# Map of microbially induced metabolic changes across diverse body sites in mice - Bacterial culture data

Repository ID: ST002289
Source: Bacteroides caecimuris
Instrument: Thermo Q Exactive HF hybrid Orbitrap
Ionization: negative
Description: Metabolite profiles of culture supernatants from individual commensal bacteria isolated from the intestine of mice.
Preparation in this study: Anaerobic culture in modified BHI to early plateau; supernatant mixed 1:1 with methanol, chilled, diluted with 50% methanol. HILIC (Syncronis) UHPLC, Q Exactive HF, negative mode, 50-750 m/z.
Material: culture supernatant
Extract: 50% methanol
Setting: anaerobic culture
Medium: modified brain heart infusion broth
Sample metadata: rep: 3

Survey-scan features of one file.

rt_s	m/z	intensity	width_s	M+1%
439	105.989	6.6e4	60	-
439	105.960	4.4e4	46	-
439	358.197	4.3e4	7	15
439	144.943	3.0e4	39	-
439	372.212	2.7e4	5	24
439	157.869	1.8e4	14	-
439	85.999	1.5e4	14	-
440	132.867	1.2e5	24	-
440	214.032	1.2e5	7	6
440	286.176	5.8e4	7	16
441	113.007	4.1e4	5	-
441	282.019	1.9e4	7	-
442	113.007	5.1e4	5	-
442	146.045	3.5e4	9	-
442	59.013	1.7e4	8	-
443	231.134	1.1e5	7	10
443	252.045	4.5e4	4	-
443	146.082	3.6e4	4	-
443	329.988	3.4e4	4	-
443	333.074	3.3e4	5	-
443	320.032	3.1e4	4	-
443	299.121	1.9e4	8	-
443	140.985	1.8e4	18	-
443	388.019	1.4e4	4	-
444	255.131	1.0e5	5	9
444	235.108	5.8e4	4	11
444	508.311	2.7e4	9	26
444	289.955	1.7e4	8	-
444	103.003	1.4e4	17	-
444	260.005	1.3e4	6	-
444	323.118	1.3e4	4	-
444	200.032	1.2e4	5	-
444	84.990	9.8e4	11	-
444	332.014	7.7e4	5	12
444	384.027	7.4e4	5	12
444	161.045	4.2e4	17	-
444	238.024	3.3e4	4	-
444	270.035	3.2e4	4	-
444	202.048	3.0e4	4	-
444	279.133	2.8e4	5	14
444	400.001	2.6e4	4	-
444	451.108	2.5e4	4	-
444	156.063	2.5e4	7	-
444	142.981	2.3e4	6	-
444	228.084	2.1e4	9	-
444	452.014	2.0e4	4	-
444	397.068	2.0e4	4	-
444	533.158	1.8e4	4	21
444	405.102	1.7e4	4	-
444	444.173	1.7e4	11	-
444	306.011	1.4e4	5	-
444	303.166	1.4e4	4	-
444	257.161	1.3e4	5	-
445	465.171	6.7e4	4	21
445	325.995	6.1e4	5	13
445	341.107	5.3e4	11	12
445	358.175	4.4e4	16	18
445	399.094	4.2e4	5	-
445	455.100	3.2e4	18	20
445	153.031	2.1e4	3	-
445	347.977	1.6e4	5	-
445	560.273	1.3e4	10	27
446	320.160	4.1e4	4	15
446	159.869	2.6e4	2	-
448	113.008	3.3e4	5	-
448	184.072	1.9e4	5	-
448	297.144	1.9e4	4	-
448	286.103	1.7e4	5	-
448	332.160	1.6e4	8	-
449	245.095	4.6e4	52	-
449	587.266	2.2e4	5	23
449	121.913	2.1e4	24	-
449	348.158	1.5e4	6	-
450	134.864	7.5e4	23	-
450	159.869	5.4e4	5	-
450	134.865	5.0e4	8	-
450	358.197	2.7e4	11	-
450	595.271	2.6e4	5	35
450	545.280	1.8e4	6	-
450	240.098	1.3e4	4	-
450	369.224	1.3e4	4	-
450	178.880	9.1e4	7	-
450	180.878	3.8e4	7	-
450	265.118	2.5e4	5	16
450	153.031	2.2e4	4	-
450	249.807	2.1e4	5	-
450	84.009	1.7e4	15	-
452	401.128	1.1e5	6	13
452	135.970	4.0e4	68	-
453	373.004	6.5e4	3	-
453	284.098	5.1e4	41	-
453	111.020	3.4e4	5	-
453	372.212	2.6e4	8	18
453	235.108	2.4e4	4	-
454	298.176	7.8e4	5	14
454	210.124	2.3e4	5	-
454	392.181	2.2e4	4	20
454	366.163	1.4e4	7	-
455	328.044	1.3e5	5	8
455	396.031	1.7e4	4	-
456	166.053	8.2e4	69	-
456	120.012	2.1e4	8	-
456	134.047	1.3e4	78	-
456	112.963	6.4e4	3	-
456	193.072	4.5e4	5	9
456	112.991	1.4e4	5	-
457	113.007	5.8e4	14	-
457	452.921	3.9e4	11	-
457	477.231	3.0e4	6	25
457	400.907	2.4e4	14	-
457	278.074	2.0e4	5	-
457	520.908	1.8e4	14	-
457	524.253	1.5e4	3	-
457	187.999	1.5e4	8	-
457	112.979	1.3e4	6	23
458	210.087	1.2e5	5	9
458	384.933	8.1e4	11	7
458	265.118	3.7e4	5	14
458	372.212	2.2e4	4	-
458	468.894	2.1e4	11	-
458	240.098	1.4e4	6	-
459	332.920	4.4e4	14	6
459	470.223	1.4e4	9	22
459	523.250	8.5e4	7	28
459	352.147	6.2e4	5	12
459	272.160	2.7e4	6	-
459	184.072	2.6e4	8	-
459	591.237	1.4e4	6	22
459	420.134	1.3e4	5	-
460	182.042	1.1e5	5	5
460	257.077	7.7e4	4	11
460	259.985	2.7e4	5	-
460	586.285	1.8e4	4	37
460	329.042	1.8e4	5	-
460	392.181	1.4e4	4	-
461	113.007	6.4e4	2	-
461	401.239	1.3e4	4	-
462	112.963	6.8e4	8	-
462	324.191	2.9e4	10	17
462	323.082	1.6e4	5	-
462	328.113	1.3e4	4	-
463	255.095	1.0e5	5	9
463	226.130	4.1e4	4	-
463	357.213	2.2e4	6	21
463	401.128	4.9e4	8	17
463	502.265	1.6e4	5	33
463	553.228	1.6e4	16	-
464	219.080	6.1e4	4	-
464	112.963	5.1e4	3	-
464	415.197	4.3e4	5	21
464	113.008	4.2e4	11	-
465	291.145	1.3e5	5	14
465	215.066	8.1e4	5	9
465	156.077	6.7e4	4	-
465	359.132	1.6e4	5	-
465	283.053	1.3e4	5	-
466	221.092	1.2e5	4	11
466	285.105	7.0e4	8	12
466	243.061	5.5e4	5	9
466	588.195	4.5e4	4	19
466	470.187	4.2e4	5	20
466	193.072	2.3e4	5	-
466	312.116	2.2e4	5	-
466	237.098	2.1e4	5	-
466	289.079	1.8e4	4	-
466	353.092	1.3e4	8	-
466	299.121	1.3e5	5	11
466	228.098	3.6e4	5	10
466	363.187	2.6e4	5	-
466	309.132	2.5e4	5	14
466	249.807	2.3e4	6	-
466	159.869	2.1e4	3	-
466	358.171	2.1e4	5	-
466	401.067	2.0e4	5	-
466	367.108	1.9e4	5	-
466	243.145	1.8e4	5	-
466	523.213	1.6e4	5	27
466	332.138	1.5e4	5	-
466	505.297	1.4e4	4	-
467	363.177	8.6e4	5	18
467	730.375	5.6e4	4	40
467	409.182	3.9e4	5	19
467	409.168	2.2e4	7	20
468	358.197	1.3e5	5	15
468	251.102	8.5e4	5	10
468	474.208	4.2e4	4	13
468	272.160	1.6e4	5	-
468	395.228	1.3e4	6	-
469	258.144	1.2e5	5	11
469	511.215	4.1e4	5	24
469	326.132	1.4e4	5	-
470	344.181	1.2e5	4	14
470	495.187	6.5e4	5	19
470	287.067	5.3e4	4	-
470	357.213	2.0e4	5	-
470	382.158	1.8e4	7	23
470	366.163	1.5e4	4	-
470	173.092	1.4e4	5	-
471	255.095	1.1e5	5	10
471	316.186	1.1e5	4	16
